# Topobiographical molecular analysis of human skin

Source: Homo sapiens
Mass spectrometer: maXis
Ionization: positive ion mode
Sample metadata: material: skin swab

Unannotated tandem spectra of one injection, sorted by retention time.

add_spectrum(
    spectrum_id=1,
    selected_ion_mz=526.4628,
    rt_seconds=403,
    mz_values=np.array([95.088,111.117,117.088,133.086,134.089,164.919,173.148,175.093,177.116,178.110,183.215,188.106,205.147,210.112,221.136,227.233,265.165,283.259,305.159,315.291,327.202,349.180,384.324,415.258,421.354,455.117,455.724,476.856,486.352,487.839,508.360,509.404,510.408,511.408,516.827,523.977]),
    intensity_values=np.array([7,6,7,30,6,6,6,6,10,6,6,7,6,7,9,6,6,7,6,10,53,7,6,6,9,6,8,6,6,6,6,100,25,12,6,8])
)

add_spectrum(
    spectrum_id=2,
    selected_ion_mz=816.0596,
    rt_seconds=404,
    mz_values=np.array([100.050,122.062,131.069,133.085,137.057,177.112,201.109,221.130,239.234,240.245,269.135,283.263,284.265,285.267,331.172,371.219,415.249,419.222,437.235,477.223,481.262,482.269,570.310,613.349,656.340,774.475,775.458,785.372,799.419,805.009,807.496,813.458,813.537,813.833,814.038,814.544]),
    intensity_values=np.array([7,6,6,27,9,14,6,8,6,7,8,100,38,7,7,7,9,6,9,7,10,7,7,6,6,6,6,8,6,8,8,9,94,7,90,31])
)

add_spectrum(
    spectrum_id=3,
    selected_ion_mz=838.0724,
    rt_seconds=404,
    mz_values=np.array([131.068,133.084,161.124,175.096,177.112,243.119,269.132,283.262,284.268,287.144,309.194,331.182,376.210,394.205,419.232,437.235,461.365,481.255,507.286,525.285,569.305,613.341,657.362,702.381,756.929,774.949,781.410,811.625,827.038,828.033,829.527,834.617,835.550,835.612,836.051,836.558]),
    intensity_values=np.array([7,17,5,7,7,5,11,100,30,5,5,5,5,5,5,6,5,7,4,6,8,5,5,5,4,4,6,4,11,5,5,26,80,17,63,51])
)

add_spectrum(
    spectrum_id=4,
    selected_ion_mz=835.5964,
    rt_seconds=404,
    mz_values=np.array([111.046,113.060,133.086,134.084,159.097,173.081,177.110,219.122,243.122,261.127,269.142,283.175,283.264,284.266,285.264,287.152,305.157,327.200,349.189,371.218,375.200,393.216,419.228,437.231,543.383,569.303,653.335,657.379,756.869,793.479,796.479,800.381,827.532]),
    intensity_values=np.array([8,6,18,7,5,5,21,6,7,7,5,6,100,29,7,5,6,5,6,5,5,8,6,6,5,14,6,5,5,7,6,5,10])
)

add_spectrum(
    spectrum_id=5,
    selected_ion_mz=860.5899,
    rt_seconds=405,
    mz_values=np.array([113.055,117.088,131.071,133.085,144.079,177.110,239.143,243.122,283.263,284.267,287.148,305.157,331.179,349.188,393.215,419.224,420.228,481.259,525.293,525.394,526.285,569.315,613.343,657.369,700.095,741.392,800.437,818.489,818.995,849.053,849.558,857.564,857.871,858.063,858.566,859.079]),
    intensity_values=np.array([3,5,5,17,3,9,4,5,100,19,7,3,4,5,8,3,4,10,5,3,5,5,6,6,3,3,4,4,5,4,4,37,3,47,27,17])
)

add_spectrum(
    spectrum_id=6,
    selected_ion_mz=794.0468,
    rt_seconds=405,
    mz_values=np.array([123.081,133.085,144.076,177.110,223.154,243.120,283.263,284.268,320.102,372.239,481.267,482.269,499.367,507.275,525.294,525.655,561.213,657.356,735.666,740.240,752.472,752.865,761.086,783.012,783.517,784.013,785.414,785.481,790.587,791.525,791.583,792.026,792.358,792.529]),
    intensity_values=np.array([5,21,7,12,4,8,100,23,5,4,7,5,5,4,4,4,5,6,4,4,6,4,4,6,7,6,4,5,17,49,18,48,4,42])
)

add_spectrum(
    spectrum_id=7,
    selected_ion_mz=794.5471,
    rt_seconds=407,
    mz_values=np.array([131.070,133.086,134.090,175.099,177.109,178.113,221.154,261.129,265.164,283.263,284.266,327.205,393.206,419.230,437.236,463.247,481.262,525.292,543.383,569.318,569.402,609.309,708.415,771.987,783.523,784.020,785.492,785.989,790.583,791.449,791.523,791.589,792.026,792.522,792.587,793.035]),
    intensity_values=np.array([4,14,3,3,7,3,3,3,3,100,15,3,4,3,4,4,4,5,3,4,3,3,4,3,3,4,4,4,10,4,34,11,30,11,3,7])
)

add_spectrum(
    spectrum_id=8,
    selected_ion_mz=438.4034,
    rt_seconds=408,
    mz_values=np.array([123.051,133.086,134.090,150.983,151.099,177.112,183.211,199.128,221.137,228.236,237.045,239.148,240.149,243.148,248.042,271.271,276.025,301.254,315.163,315.295,340.225,355.288,356.302,357.168,377.800,378.336,404.459,421.353,422.354,423.357,424.358]),
    intensity_values=np.array([4,37,5,4,3,21,3,8,7,4,4,100,17,4,3,3,4,4,4,9,7,4,4,4,4,4,3,81,28,8,4])
)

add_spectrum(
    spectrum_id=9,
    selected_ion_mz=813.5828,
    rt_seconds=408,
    mz_values=np.array([117.091,133.086,177.112,221.232,239.147,239.232,243.122,283.169,283.263,284.265,285.271,305.161,327.197,331.177,371.233,419.231,437.239,481.258,499.361,503.306,507.278,525.286,526.287,543.384,569.396,649.340,780.463,785.417,790.444,796.528,805.032,805.521,807.496,809.955,810.246,811.512]),
    intensity_values=np.array([5,14,5,3,4,4,5,4,100,23,5,5,4,4,5,4,5,4,3,3,5,6,4,4,4,3,4,4,3,4,5,6,3,3,3,5])
)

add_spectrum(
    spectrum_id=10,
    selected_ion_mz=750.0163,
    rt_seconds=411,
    mz_values=np.array([95.086,109.099,113.061,119.050,133.085,135.077,155.070,157.084,177.113,221.138,261.130,283.174,283.262,284.265,285.270,305.156,329.204,331.179,371.227,375.204,393.212,439.236,455.346,481.260,684.436,730.981,738.990,739.480,739.993,740.472,741.452,741.967,746.554,747.497,747.997,748.501]),
    intensity_values=np.array([3,3,4,3,13,3,3,3,10,4,3,3,100,23,4,3,3,4,4,4,5,3,3,6,3,5,7,6,5,4,7,4,3,57,30,25])
)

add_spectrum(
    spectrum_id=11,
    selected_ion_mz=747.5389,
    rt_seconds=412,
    mz_values=np.array([117.097,133.087,134.092,142.086,177.113,221.130,239.153,283.178,283.263,284.266,287.142,305.158,309.278,331.172,349.181,415.273,419.224,437.239,438.237,481.258,482.271,525.283,705.921,725.371,738.982,739.482,739.991,741.464,741.955,745.476]),
    intensity_values=np.array([3,12,4,3,4,3,3,3,100,14,4,8,5,5,3,3,4,5,3,3,3,4,4,3,10,4,5,4,5,3])
)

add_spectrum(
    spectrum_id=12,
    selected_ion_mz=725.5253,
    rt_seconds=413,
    mz_values=np.array([129.055,133.085,134.089,137.057,144.074,161.094,177.112,188.101,239.150,283.263,284.269,286.266,349.180,371.230,376.217,393.209,481.260,569.303,610.366,684.410,697.377,708.951,716.970,717.472,717.968,719.457,719.940,720.117,721.051,721.775,723.473]),
    intensity_values=np.array([4,6,7,6,4,4,4,5,4,100,14,4,6,5,7,7,8,4,4,5,4,4,16,17,5,13,6,7,5,5,6])
)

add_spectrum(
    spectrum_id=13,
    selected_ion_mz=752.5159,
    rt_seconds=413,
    mz_values=np.array([133.086,157.120,217.106,244.131,283.264,284.268,286.278,287.146,305.157,349.182,375.195,393.204,437.235,459.271,499.357,507.277,525.289,526.288,611.614,658.037,699.281,708.427,708.928,727.410,740.483,741.459,741.970,742.461,748.503,748.996,749.269,749.345,749.445,749.972,750.473,750.979]),
    intensity_values=np.array([13,4,3,3,100,24,3,3,4,4,3,4,4,4,4,4,7,4,3,3,3,7,4,4,5,8,4,6,8,7,3,4,16,62,61,37])
)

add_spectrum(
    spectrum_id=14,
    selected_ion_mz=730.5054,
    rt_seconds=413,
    mz_values=np.array([109.100,113.057,133.085,150.104,175.056,177.110,178.129,195.119,239.231,269.138,283.263,284.266,285.273,301.113,305.151,331.169,476.736,481.263,525.291,610.385,629.772,656.936,680.868,686.418,719.443,719.948,721.479,726.487,726.977,727.440,727.959,728.462,728.895,728.964]),
    intensity_values=np.array([7,4,12,4,3,9,3,4,4,5,100,28,6,4,4,5,4,9,5,4,4,4,4,4,9,11,4,11,5,14,54,73,4,27])
)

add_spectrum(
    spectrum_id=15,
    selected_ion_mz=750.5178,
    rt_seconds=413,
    mz_values=np.array([95.087,111.046,133.085,177.110,222.132,239.236,261.136,283.264,284.265,285.269,311.294,327.207,349.179,354.225,375.216,378.744,393.211,419.230,481.264,507.279,525.282,727.916,738.988,739.482,739.989,740.483,741.465,741.958,742.456,746.569,747.499,748.000,748.086,748.504,748.994]),
    intensity_values=np.array([2,2,12,5,2,3,3,100,13,3,3,3,3,3,4,2,4,2,2,3,4,2,7,4,4,5,3,6,4,4,53,42,3,35,8])
)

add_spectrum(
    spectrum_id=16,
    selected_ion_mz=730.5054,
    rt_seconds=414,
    mz_values=np.array([111.050,131.070,133.085,199.095,283.263,284.266,305.153,311.290,327.206,393.207,481.262,482.261,497.735,499.351,525.285,543.385,563.945,569.310,587.416,689.610,704.301,706.444,719.438,720.450,726.482,726.984,727.436,727.962,728.265,728.463,728.732,728.967]),
    intensity_values=np.array([4,6,9,6,100,23,8,4,4,5,7,5,4,4,5,5,3,4,4,3,3,5,9,4,11,5,24,63,4,61,4,32])
)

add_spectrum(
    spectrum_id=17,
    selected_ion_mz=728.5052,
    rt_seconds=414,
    mz_values=np.array([117.091,133.086,177.112,195.121,199.096,217.107,219.126,239.147,239.240,243.122,255.231,273.143,283.174,283.264,284.267,285.267,305.161,311.295,312.298,327.290,349.188,463.261,514.841,526.292,543.384,591.834,686.924,716.973,717.479,717.971,719.444,719.953,725.487,725.984,726.484,726.996]),
    intensity_values=np.array([4,14,11,3,3,4,4,4,5,4,4,3,4,100,20,7,4,5,3,4,4,4,3,3,4,3,4,13,9,4,6,4,23,42,9,7])
)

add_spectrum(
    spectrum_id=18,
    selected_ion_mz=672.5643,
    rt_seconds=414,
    mz_values=np.array([115.075,115.113,133.088,142.936,171.169,173.154,181.100,214.815,221.138,231.194,233.067,233.175,243.024,243.117,251.190,253.198,278.701,283.262,284.263,289.238,305.156,309.284,341.238,426.503,504.651,553.338,559.688,577.313,612.347,618.122,655.502,656.500,664.441,665.397,669.352,669.892]),
    intensity_values=np.array([15,14,15,17,16,99,17,18,18,39,14,28,14,14,14,15,14,100,37,18,14,17,20,16,15,14,14,14,17,14,35,18,15,17,17,14])
)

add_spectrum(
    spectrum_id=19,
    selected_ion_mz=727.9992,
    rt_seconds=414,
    mz_values=np.array([133.087,137.058,155.069,173.077,177.115,199.093,200.099,205.096,217.107,219.120,243.125,255.233,283.263,284.269,285.268,287.145,327.211,331.173,349.175,393.201,438.242,481.262,521.405,582.200,686.424,716.972,717.473,717.981,719.447,719.948,720.432,720.470,725.487,725.989,726.487]),
    intensity_values=np.array([14,3,4,3,5,5,3,3,3,4,4,6,100,33,6,5,5,4,4,6,4,4,3,3,4,18,7,3,6,6,7,4,35,49,25])
)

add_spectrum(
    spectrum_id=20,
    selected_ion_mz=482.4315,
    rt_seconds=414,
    mz_values=np.array([120.093,127.151,133.087,177.114,183.216,221.135,225.147,228.244,239.152,255.233,259.203,265.166,271.152,271.257,283.009,283.175,283.261,284.178,285.187,314.683,315.291,378.334,399.308,400.313,401.293,421.353,422.359,465.378,466.384,467.382,476.186,479.401,480.279]),
    intensity_values=np.array([4,4,20,14,5,7,4,3,6,3,4,6,4,4,4,57,3,7,4,4,6,4,12,3,4,3,3,100,31,7,5,4,4])
)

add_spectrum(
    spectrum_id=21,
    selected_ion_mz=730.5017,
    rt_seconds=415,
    mz_values=np.array([117.052,133.088,134.094,177.111,255.230,261.137,283.171,283.264,284.266,285.267,311.320,393.210,481.264,569.298,587.424,631.447,675.468,687.935,708.983,717.963,719.458,719.945,720.485,720.958,726.485,726.994,727.433,727.521,727.662,727.964,728.463,728.825,728.966]),
    intensity_values=np.array([4,5,4,6,16,6,6,100,30,6,4,6,5,4,7,5,4,4,4,6,10,13,5,4,8,6,14,7,4,75,59,5,33])
)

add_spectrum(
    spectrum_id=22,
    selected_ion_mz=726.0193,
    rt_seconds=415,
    mz_values=np.array([95.049,133.084,175.096,177.113,217.106,233.069,243.123,255.230,261.121,265.166,282.183,283.263,284.268,288.173,309.194,311.296,327.285,331.166,370.980,375.201,437.230,587.412,611.349,631.424,697.367,708.459,708.961,709.473,716.971,717.477,717.973,718.476,719.450,719.950,720.441,723.481]),
    intensity_values=np.array([4,9,4,6,7,4,5,7,7,5,4,100,21,4,4,4,5,5,5,5,6,4,3,4,4,6,9,5,11,23,9,9,27,16,12,4])
)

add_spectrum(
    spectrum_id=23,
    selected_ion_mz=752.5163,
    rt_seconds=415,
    mz_values=np.array([133.086,166.096,177.115,217.112,221.142,243.123,261.127,283.169,283.264,284.266,285.268,415.282,437.236,465.217,525.288,599.350,631.432,708.432,719.495,728.620,741.404,741.459,741.956,748.508,749.451,749.974,750.475,750.809,750.979]),
    intensity_values=np.array([18,3,5,3,3,3,4,3,100,18,5,2,3,3,4,3,4,6,3,3,3,8,4,6,5,69,58,3,15])
)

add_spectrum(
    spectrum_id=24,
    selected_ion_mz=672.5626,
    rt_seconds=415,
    mz_values=np.array([115.111,116.114,117.091,118.095,133.083,159.134,168.108,173.154,174.156,175.161,189.136,229.810,231.195,232.198,243.120,249.206,283.262,284.265,289.238,290.247,291.215,309.277,311.297,347.274,359.905,365.285,367.272,391.738,608.845,641.381,655.444,655.492,656.506,657.502,659.268,664.426]),
    intensity_values=np.array([32,10,18,6,10,7,7,74,13,6,6,6,100,13,9,7,66,15,30,6,11,14,11,8,6,7,8,7,6,6,7,57,21,8,7,11])
)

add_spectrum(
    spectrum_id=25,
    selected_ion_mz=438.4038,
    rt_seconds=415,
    mz_values=np.array([113.134,133.086,134.090,151.097,155.095,171.175,177.111,184.214,195.118,221.131,239.150,240.149,271.263,315.291,397.199,421.353,422.359,433.168]),
    intensity_values=np.array([6,20,7,5,7,6,8,9,10,6,100,12,13,4,7,63,16,5])
)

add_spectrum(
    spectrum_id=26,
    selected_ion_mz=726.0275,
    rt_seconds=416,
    mz_values=np.array([133.085,134.089,146.095,155.074,166.168,240.233,243.115,255.232,283.264,284.269,285.270,312.296,331.173,376.202,507.272,507.357,633.438,685.393,686.415,705.404,716.965,717.471,717.983,719.459,719.781,719.953,720.459,722.924,723.462,724.402,724.465]),
    intensity_values=np.array([15,6,5,6,4,4,5,29,100,13,5,6,5,5,6,5,4,4,9,4,10,11,5,12,4,5,7,6,5,5,4])
)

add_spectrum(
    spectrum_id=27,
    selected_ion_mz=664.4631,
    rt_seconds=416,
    mz_values=np.array([133.086,166.088,178.811,215.165,283.166,283.263,284.265,287.151,305.907,309.279,311.295,312.318,327.204,336.080,337.189,349.188,416.028,437.229,455.334,459.301,472.886,497.278,551.021,652.440,653.406,653.878,653.918,660.126,660.386,661.403,661.753,661.924,662.421,662.936]),
    intensity_values=np.array([8,7,8,7,8,100,20,16,8,15,8,8,8,9,8,9,11,8,8,9,8,8,9,8,12,8,17,8,10,24,7,37,55,20])
)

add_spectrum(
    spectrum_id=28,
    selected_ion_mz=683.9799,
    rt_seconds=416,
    mz_values=np.array([131.068,133.086,177.112,183.211,243.120,255.231,256.234,257.136,283.263,284.270,285.271,309.275,337.100,363.804,366.135,437.230,439.226,482.266,533.291,539.171,551.304,661.930,672.945,673.439,675.421,675.912,677.649,679.731,681.459,681.966,682.095,682.464]),
    intensity_values=np.array([7,11,13,6,5,49,14,6,100,17,8,5,12,6,5,9,5,7,6,6,9,6,16,10,11,9,5,5,40,21,8,16])
)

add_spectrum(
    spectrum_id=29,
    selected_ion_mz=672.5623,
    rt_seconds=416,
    mz_values=np.array([115.112,117.090,133.088,137.060,173.154,174.155,175.129,184.108,195.129,227.051,229.241,231.194,232.201,233.176,255.231,256.228,283.261,284.264,287.151,289.238,311.291,321.687,337.097,342.204,347.278,349.252,368.275,397.230,404.799,405.320,425.314,532.382,650.942,655.504,656.501,657.502]),
    intensity_values=np.array([70,18,20,14,100,27,28,15,12,12,12,84,16,12,42,19,61,24,13,38,14,13,16,12,19,13,12,14,12,17,18,13,12,53,23,13])
)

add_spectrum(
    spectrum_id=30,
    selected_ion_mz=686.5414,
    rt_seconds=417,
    mz_values=np.array([95.086,133.087,177.112,201.107,217.103,239.234,255.231,256.236,261.123,265.164,283.179,283.263,284.267,286.272,305.670,315.282,350.192,357.190,365.136,426.255,437.760,479.244,501.342,507.287,521.397,551.302,611.864,669.477,670.478,675.422,675.783,675.924,683.400,683.927,684.449,684.950]),
    intensity_values=np.array([15,21,11,8,11,10,87,32,7,7,13,100,25,11,9,9,9,12,8,18,8,8,8,9,8,9,10,18,9,17,11,11,8,14,13,9])
)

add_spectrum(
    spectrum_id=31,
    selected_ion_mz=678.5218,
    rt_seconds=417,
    mz_values=np.array([107.965,109.062,133.088,177.112,210.106,232.124,239.257,249.042,265.145,265.168,283.262,284.267,311.299,330.168,337.105,338.200,349.198,349.916,353.215,365.143,366.138,444.265,493.754,503.365,522.801,557.406,558.635,614.345,647.811,664.436,672.947,673.449,673.957,675.428,676.055,676.468]),
    intensity_values=np.array([12,14,15,15,15,14,16,12,14,14,100,26,16,14,28,13,14,15,12,26,17,12,16,21,14,12,14,19,13,21,23,21,15,23,15,19])
)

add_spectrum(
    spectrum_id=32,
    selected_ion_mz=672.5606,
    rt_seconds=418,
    mz_values=np.array([115.109,121.108,124.082,133.088,173.109,173.152,175.134,177.113,189.045,213.131,217.102,231.192,243.147,255.232,259.186,283.263,289.234,309.281,316.190,329.176,348.279,350.265,365.132,416.737,506.268,523.269,569.357,620.287,625.214,628.689,650.363,655.489,656.505,669.412,670.495,670.735]),
    intensity_values=np.array([77,17,17,24,18,100,23,14,15,15,17,64,19,44,15,76,43,23,15,15,21,15,24,15,15,14,15,15,17,15,15,34,36,17,23,19])
)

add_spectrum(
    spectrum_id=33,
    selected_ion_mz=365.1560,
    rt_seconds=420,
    mz_values=np.array([126.985,158.015,162.812,173.015,207.077,243.096,285.143,303.332,329.078,347.313,362.305,363.182]),
    intensity_values=np.array([50,46,46,41,43,100,43,50,43,48,30,41])
)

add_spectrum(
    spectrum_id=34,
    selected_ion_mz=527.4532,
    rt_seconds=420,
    mz_values=np.array([99.118,111.044,133.085,156.082,177.114,183.204,192.942,207.042,210.120,215.028,221.143,222.143,227.237,240.150,265.161,271.263,283.180,283.263,301.182,309.182,315.295,319.867,327.200,328.206,336.925,338.109,387.229,421.365,443.341,461.113,465.388,483.021,509.404,510.408,511.415]),
    intensity_values=np.array([4,4,13,4,6,4,4,4,4,5,6,4,4,5,4,8,4,5,4,3,6,4,26,5,4,4,4,8,4,4,3,4,100,28,3])
)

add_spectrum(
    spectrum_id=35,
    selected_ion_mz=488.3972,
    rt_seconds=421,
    mz_values=np.array([125.132,156.077,223.173,226.949,252.882,265.158,283.260,313.763,315.183,317.171,391.289,393.250]),
    intensity_values=np.array([74,70,78,70,70,74,100,78,56,96,70,74])
)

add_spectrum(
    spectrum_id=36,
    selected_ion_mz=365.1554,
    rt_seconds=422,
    mz_values=np.array([97.066,151.097,203.009,232.076,243.098,318.922,343.873]),
    intensity_values=np.array([54,56,54,51,100,49,49])
)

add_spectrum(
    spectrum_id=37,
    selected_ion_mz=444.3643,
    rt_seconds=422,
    mz_values=np.array([111.054,144.079,192.961,245.179,270.978,271.922,295.277]),
    intensity_values=np.array([81,100,73,81,73,73,73])
)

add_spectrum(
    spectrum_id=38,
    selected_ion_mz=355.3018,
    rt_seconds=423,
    mz_values=np.array([107.962,117.069,142.936,183.160,197.028,217.109,229.183,256.814,288.927,295.281,296.290,305.886,310.868,311.155,311.903,314.301,315.302,325.198,331.302,332.298,353.161]),
    intensity_values=np.array([79,82,71,79,68,71,89,68,93,57,68,68,68,71,71,68,71,68,89,100,57])
)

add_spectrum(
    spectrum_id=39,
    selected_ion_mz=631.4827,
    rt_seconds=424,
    mz_values=np.array([107.080,127.037,133.083,144.084,212.172,261.114,264.915,271.699,283.262,332.027,350.184,402.155,407.327,485.234,501.801,513.375,580.934,614.341,627.031,628.595,628.719,628.899,629.088,629.233,629.388,629.468]),
    intensity_values=np.array([48,58,40,62,50,46,40,44,67,42,44,42,54,40,46,60,54,48,42,52,50,40,71,40,100,71])
)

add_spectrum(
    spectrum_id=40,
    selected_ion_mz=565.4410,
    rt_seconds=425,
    mz_values=np.array([102.069,133.085,177.111,232.133,236.867,243.153,267.169,275.193,289.162,319.217,334.198,350.180,392.746,445.796,458.802,461.266,556.316,556.898,557.407,557.909,558.418,558.790,559.372,559.829,559.871,560.879,562.683,562.872,563.009]),
    intensity_values=np.array([17,49,18,21,19,18,20,21,21,18,18,22,18,18,18,19,23,100,55,25,18,18,19,21,20,18,18,18,19])
)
